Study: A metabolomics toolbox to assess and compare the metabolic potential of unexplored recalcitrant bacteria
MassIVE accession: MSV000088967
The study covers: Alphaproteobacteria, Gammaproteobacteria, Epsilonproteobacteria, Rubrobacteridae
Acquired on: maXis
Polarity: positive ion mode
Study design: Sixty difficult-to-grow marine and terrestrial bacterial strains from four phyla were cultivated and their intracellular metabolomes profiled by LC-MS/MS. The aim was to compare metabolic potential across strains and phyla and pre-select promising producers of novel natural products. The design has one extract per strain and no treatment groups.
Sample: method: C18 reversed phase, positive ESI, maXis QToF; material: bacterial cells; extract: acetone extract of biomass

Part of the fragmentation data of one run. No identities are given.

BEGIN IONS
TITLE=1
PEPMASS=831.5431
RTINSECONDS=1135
551.3037 1
831.5433 100
END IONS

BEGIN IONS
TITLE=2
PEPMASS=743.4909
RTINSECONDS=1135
743.4900 100
END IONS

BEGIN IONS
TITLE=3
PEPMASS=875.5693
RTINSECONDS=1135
595.3286 1
667.3495 1
875.5690 100
END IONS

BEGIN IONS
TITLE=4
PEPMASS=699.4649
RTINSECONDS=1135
226.9520 1
699.4651 100
END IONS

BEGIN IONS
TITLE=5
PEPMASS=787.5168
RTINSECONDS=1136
787.5175 100
END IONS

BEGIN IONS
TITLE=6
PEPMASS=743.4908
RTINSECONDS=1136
743.4917 100
END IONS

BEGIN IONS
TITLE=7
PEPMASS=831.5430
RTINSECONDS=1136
551.3028 1
623.3257 1
831.5439 100
END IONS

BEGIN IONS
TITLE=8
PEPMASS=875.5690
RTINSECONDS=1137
595.3288 1
875.5696 100
END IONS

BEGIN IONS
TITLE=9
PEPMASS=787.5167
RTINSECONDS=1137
507.2759 1
787.5170 100
END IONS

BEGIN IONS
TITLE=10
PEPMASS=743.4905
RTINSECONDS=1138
463.2497 1
743.4913 100
END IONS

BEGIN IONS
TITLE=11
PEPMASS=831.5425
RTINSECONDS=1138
551.3033 1
831.5432 100
END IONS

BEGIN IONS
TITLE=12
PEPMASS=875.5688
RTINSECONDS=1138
595.3296 1
667.3490 1
875.5684 100
END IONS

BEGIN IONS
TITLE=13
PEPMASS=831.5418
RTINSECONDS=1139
551.3017 1
623.3238 1
831.5427 100
END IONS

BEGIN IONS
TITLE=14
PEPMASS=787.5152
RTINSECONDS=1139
507.2771 1
787.5169 100
END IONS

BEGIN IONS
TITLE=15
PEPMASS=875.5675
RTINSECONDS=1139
595.3290 1
875.5685 100
END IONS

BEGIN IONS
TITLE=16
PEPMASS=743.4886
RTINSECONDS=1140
743.4901 100
END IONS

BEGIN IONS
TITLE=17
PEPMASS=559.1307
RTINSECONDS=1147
226.9514 4
559.1302 100
END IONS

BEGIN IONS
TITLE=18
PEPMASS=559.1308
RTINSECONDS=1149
226.9509 4
559.1311 100
END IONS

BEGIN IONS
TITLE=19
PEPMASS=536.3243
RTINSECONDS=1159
265.9631 6
536.3240 100
END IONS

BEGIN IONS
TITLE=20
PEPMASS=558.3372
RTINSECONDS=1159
216.9236 6
226.9517 4
558.3372 100
END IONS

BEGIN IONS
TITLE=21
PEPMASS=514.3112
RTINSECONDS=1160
514.3097 100
514.8107 55
END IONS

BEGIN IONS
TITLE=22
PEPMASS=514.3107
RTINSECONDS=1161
514.3098 100
END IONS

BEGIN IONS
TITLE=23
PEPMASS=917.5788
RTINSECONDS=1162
917.5793 100
END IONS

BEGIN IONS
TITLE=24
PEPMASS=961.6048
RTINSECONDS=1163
226.9513 5
961.6050 100
END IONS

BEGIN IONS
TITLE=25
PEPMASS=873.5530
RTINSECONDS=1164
873.5531 100
END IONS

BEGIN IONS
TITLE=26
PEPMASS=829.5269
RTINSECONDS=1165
829.5268 100
END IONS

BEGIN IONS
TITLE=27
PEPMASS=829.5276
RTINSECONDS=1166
829.5276 100
END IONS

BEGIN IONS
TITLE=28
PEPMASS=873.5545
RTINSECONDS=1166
873.5536 100
END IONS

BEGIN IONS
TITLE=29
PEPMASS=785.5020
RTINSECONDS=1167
195.0027 3
785.5014 100
END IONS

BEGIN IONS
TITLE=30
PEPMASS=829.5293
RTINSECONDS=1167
829.5274 100
END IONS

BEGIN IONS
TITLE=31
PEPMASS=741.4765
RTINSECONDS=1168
90.9772 4
226.9521 4
741.4758 100
END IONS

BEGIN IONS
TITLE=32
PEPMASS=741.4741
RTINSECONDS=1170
90.9764 5
226.9510 6
265.9628 7
741.4760 100
END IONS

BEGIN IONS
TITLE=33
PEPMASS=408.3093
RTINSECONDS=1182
81.0182 76
221.1763 35
250.1788 100
END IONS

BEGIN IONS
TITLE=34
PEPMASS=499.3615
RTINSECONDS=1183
90.9772 3
158.9647 5
226.9517 13
499.3612 100
END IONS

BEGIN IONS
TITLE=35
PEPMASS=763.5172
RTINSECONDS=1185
507.2757 1
763.5162 100
END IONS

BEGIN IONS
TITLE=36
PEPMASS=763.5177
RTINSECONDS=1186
763.5173 100
END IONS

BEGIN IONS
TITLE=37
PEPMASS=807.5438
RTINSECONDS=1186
551.3043 1
807.5443 100
END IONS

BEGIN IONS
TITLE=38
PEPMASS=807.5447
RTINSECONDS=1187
551.3065 1
807.5443 100
END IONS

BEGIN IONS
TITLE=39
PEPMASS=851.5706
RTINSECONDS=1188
595.3330 1
851.5717 100
END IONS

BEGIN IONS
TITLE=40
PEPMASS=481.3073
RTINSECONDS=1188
89.0597 1
283.2639 3
284.2670 1
481.3070 100
END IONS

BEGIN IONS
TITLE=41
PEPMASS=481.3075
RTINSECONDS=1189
89.0600 1
133.0860 1
283.2642 4
284.2661 1
481.3070 100
END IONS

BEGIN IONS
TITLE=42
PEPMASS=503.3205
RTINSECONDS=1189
89.0600 1
283.2634 4
284.2658 1
501.3755 1
503.3193 100
END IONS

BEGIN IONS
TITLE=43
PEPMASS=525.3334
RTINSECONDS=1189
89.0598 1
283.2639 4
284.2675 1
525.3322 100
END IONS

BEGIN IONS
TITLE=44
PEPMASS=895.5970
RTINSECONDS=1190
639.3566 1
895.5971 100
END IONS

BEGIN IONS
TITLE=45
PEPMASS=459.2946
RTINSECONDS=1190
89.0604 1
133.0858 1
283.2642 4
457.3512 2
459.2938 100
END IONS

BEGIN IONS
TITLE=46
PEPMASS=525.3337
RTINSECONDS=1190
89.0603 1
283.2639 5
284.2674 1
525.3322 100
END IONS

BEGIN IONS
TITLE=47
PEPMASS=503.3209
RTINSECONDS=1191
89.0602 1
133.0862 1
283.2636 4
284.2657 1
503.3194 100
END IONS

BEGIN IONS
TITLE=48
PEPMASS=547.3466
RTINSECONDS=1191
133.0857 1
283.2637 5
284.2669 1
481.3076 1
545.4025 1
547.3454 100
END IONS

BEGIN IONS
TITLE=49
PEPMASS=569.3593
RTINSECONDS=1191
90.9761 1
226.9518 3
283.2637 5
284.2675 1
503.3206 1
569.3589 100
END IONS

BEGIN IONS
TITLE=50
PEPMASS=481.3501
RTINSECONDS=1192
481.3059 12
481.3503 100
481.8073 5
END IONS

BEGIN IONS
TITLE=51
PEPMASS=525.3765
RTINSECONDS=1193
283.2634 1
525.3757 100
END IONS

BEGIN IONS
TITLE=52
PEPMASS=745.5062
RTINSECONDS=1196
463.2512 1
535.2725 1
745.5067 100
END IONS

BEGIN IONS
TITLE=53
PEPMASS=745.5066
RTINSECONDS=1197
463.2504 1
535.2710 1
745.5063 100
END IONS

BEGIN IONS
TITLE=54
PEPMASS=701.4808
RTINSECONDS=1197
419.2258 1
701.4805 100
END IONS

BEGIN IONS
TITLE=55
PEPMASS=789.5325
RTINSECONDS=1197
507.2774 1
579.2975 1
789.5323 100
END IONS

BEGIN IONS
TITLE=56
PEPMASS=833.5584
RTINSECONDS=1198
551.3024 1
623.3226 1
833.5587 100
END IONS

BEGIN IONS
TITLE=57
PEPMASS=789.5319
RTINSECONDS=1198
507.2767 1
579.2981 1
789.5330 100
END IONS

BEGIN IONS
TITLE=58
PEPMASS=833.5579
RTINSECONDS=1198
551.3038 1
623.3251 1
833.5587 100
END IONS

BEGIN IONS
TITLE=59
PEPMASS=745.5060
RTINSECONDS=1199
463.2507 1
535.2713 1
745.5060 100
END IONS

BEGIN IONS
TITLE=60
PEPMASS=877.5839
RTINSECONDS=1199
595.3285 2
667.3500 1
877.5854 100
END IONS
